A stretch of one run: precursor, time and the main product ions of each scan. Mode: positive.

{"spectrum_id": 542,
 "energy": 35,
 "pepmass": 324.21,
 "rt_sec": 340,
 "productMz": [212.1541,268.1995],
 "rel": [3,100]}

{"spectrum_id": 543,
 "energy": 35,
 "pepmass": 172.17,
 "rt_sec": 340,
 "productMz": [70.9136,112.1416,114.0828,130.8377,149.0246,154.1759],
 "rel": [4,3,4,100,3,11]}

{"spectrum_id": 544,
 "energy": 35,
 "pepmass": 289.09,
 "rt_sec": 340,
 "productMz": [126.9527,144.9289,171.1069,181.0556,199.0242,211.0567,215.1596,223.1000,224.8620,231.1685,235.1638,241.2219,243.0601,248.0178,252.9646,261.2365,271.0420,280.1085],
 "rel": [70,17,9,9,6,12,12,20,7,6,10,8,13,23,38,8,100,10]}

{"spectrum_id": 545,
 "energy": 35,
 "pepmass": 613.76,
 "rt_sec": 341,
 "productMz": [358.0207,485.4586,493.3115,497.5731,524.1422,554.1740,558.8161,572.2609],
 "rel": [30,100,11,17,19,85,28,15]}

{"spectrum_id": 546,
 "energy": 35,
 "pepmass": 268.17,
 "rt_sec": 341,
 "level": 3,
 "productMz": [212.0956,252.2432],
 "rel": [100,4]}

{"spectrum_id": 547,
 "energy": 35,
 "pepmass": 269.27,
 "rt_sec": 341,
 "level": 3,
 "productMz": [212.0770,213.0583,253.2045],
 "rel": [30,100,10]}

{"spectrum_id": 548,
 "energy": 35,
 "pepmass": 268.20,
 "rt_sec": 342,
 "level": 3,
 "productMz": [212.1579,252.1637],
 "rel": [100,8]}

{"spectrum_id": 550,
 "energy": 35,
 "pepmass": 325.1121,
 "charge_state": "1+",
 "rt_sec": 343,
 "productMz": [199.0007,212.1654,247.0447,258.9687,268.1937,269.2569,271.1105,287.1605,288.9285,307.0895],
 "rel": [3,6,4,6,52,100,8,3,69,5]}

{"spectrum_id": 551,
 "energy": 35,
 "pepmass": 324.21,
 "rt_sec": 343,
 "productMz": [268.1165],
 "rel": [100]}

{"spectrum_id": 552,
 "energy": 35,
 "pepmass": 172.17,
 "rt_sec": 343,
 "productMz": [130.9182,143.8841,151.0308,153.9751],
 "rel": [100,6,35,17]}

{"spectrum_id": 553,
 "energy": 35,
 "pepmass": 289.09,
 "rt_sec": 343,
 "productMz": [126.9533,145.0324,162.9003,180.9548,201.9805,208.8535,211.0947,215.0647,222.9940,235.0068,240.9782,242.9959,244.1532,247.9955,253.1214,271.1125],
 "rel": [57,14,6,5,3,3,8,4,15,7,6,5,4,9,25,100]}

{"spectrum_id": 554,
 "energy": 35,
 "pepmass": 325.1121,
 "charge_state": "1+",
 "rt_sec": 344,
 "productMz": [200.0589,212.9222,215.0795,233.1842,250.9810,267.0463,268.0656,269.2702,270.3036,289.9114,308.0354],
 "rel": [4,3,5,9,3,3,29,100,19,21,6]}

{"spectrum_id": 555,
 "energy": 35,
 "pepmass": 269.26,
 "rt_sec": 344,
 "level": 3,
 "productMz": [212.0795,213.1007,253.0953],
 "rel": [31,100,5]}

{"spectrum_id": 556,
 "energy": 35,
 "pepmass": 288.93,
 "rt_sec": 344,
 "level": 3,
 "productMz": [161.5460,252.8959,271.1850],
 "rel": [50,53,100]}

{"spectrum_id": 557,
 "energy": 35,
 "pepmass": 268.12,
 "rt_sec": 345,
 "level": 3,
 "productMz": [212.1155,252.1356],
 "rel": [100,6]}

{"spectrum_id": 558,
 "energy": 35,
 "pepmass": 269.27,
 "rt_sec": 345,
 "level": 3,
 "productMz": [212.2156,213.1016,214.0668,252.1722,253.2354],
 "rel": [38,100,6,3,10]}

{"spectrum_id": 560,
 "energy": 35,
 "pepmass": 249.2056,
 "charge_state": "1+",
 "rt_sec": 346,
 "productMz": [114.8716,116.9031,173.0864,175.0944,193.1721,202.9458,230.9859],
 "rel": [31,9,100,11,5,10,18]}

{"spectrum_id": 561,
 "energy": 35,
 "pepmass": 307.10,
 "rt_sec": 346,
 "productMz": [110.9105,116.9941,126.9156,144.8665,182.9158,225.2160,241.2109,253.2141,260.9633,263.1003,271.0966,283.8806,289.0929],
 "rel": [12,20,16,20,36,41,48,18,30,24,37,47,100]}

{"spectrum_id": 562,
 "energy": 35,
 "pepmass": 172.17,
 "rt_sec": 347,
 "productMz": [113.1190,125.9298,130.8949,144.0291,151.0523,154.0647],
 "rel": [7,5,100,3,15,18]}

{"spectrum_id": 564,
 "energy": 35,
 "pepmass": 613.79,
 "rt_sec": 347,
 "productMz": [571.6998],
 "rel": [100]}

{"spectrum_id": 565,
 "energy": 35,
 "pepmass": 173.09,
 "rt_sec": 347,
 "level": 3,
 "productMz": [58.8744,79.4150,114.7037,116.9656],
 "rel": [16,16,30,100]}

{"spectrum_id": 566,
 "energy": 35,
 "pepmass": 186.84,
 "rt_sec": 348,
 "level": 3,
 "productMz": [96.9008,114.8866,124.8516,142.7643,145.8718],
 "rel": [27,54,24,35,100]}

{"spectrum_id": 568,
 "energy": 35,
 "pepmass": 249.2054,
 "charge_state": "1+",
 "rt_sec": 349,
 "productMz": [101.0059,114.8661,116.9511,172.0559,172.8395,174.9557,202.9723,231.0751],
 "rel": [14,24,11,5,100,11,5,11]}

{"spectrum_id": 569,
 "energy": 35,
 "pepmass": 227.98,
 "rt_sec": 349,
 "productMz": [186.8617],
 "rel": [100]}

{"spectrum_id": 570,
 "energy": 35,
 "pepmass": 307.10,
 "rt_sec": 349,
 "productMz": [127.0204,145.0387,182.8064,188.9160,217.2553,229.0193,236.0151,241.1304,243.0363,246.9501,253.2168,258.9882,261.1316,266.0164,270.9789,277.1283,289.0914],
 "rel": [7,32,3,3,7,5,3,7,8,6,8,7,41,5,51,10,100]}

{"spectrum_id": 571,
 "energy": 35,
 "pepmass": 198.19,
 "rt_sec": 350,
 "productMz": [80.8814,82.0354,82.9347,92.9487,94.9571,95.9222,96.9508,106.9305,110.9134,114.0120,120.9895,125.0625,128.0408,135.1339,137.9058,156.8340,163.0302,179.9857],
 "rel": [54,12,49,37,41,11,48,42,38,23,74,12,30,17,7,81,26,100]}

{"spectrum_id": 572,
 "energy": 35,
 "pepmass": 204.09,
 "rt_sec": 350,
 "productMz": [95.9367,113.8975,125.9680,126.9411,137.9979,143.9758,145.0383,150.0254,156.0269,163.0403,168.0001,180.8779,186.0598],
 "rel": [11,61,29,4,25,12,5,7,22,24,100,5,44]}

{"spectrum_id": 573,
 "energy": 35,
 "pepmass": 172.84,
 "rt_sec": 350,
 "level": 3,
 "productMz": [114.9709],
 "rel": [100]}

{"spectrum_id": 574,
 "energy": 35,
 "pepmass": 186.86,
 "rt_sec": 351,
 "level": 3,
 "productMz": [96.8897,114.8166,124.8975,142.9505,145.8143,158.6916,163.9579,169.1268],
 "rel": [16,63,43,31,100,5,14,6]}

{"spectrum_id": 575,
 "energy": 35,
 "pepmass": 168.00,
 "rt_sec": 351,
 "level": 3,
 "productMz": [99.0595,109.9243,121.6019,123.8986,125.9704,126.9691,138.0025,149.9840],
 "rel": [4,100,6,8,99,16,48,37]}

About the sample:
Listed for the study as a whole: food metagenome, blank sample
Mass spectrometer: LTQ-FT (Thermo Fisher Scientific)
Sample: organism: food metagenome; food: Honey
Dataset: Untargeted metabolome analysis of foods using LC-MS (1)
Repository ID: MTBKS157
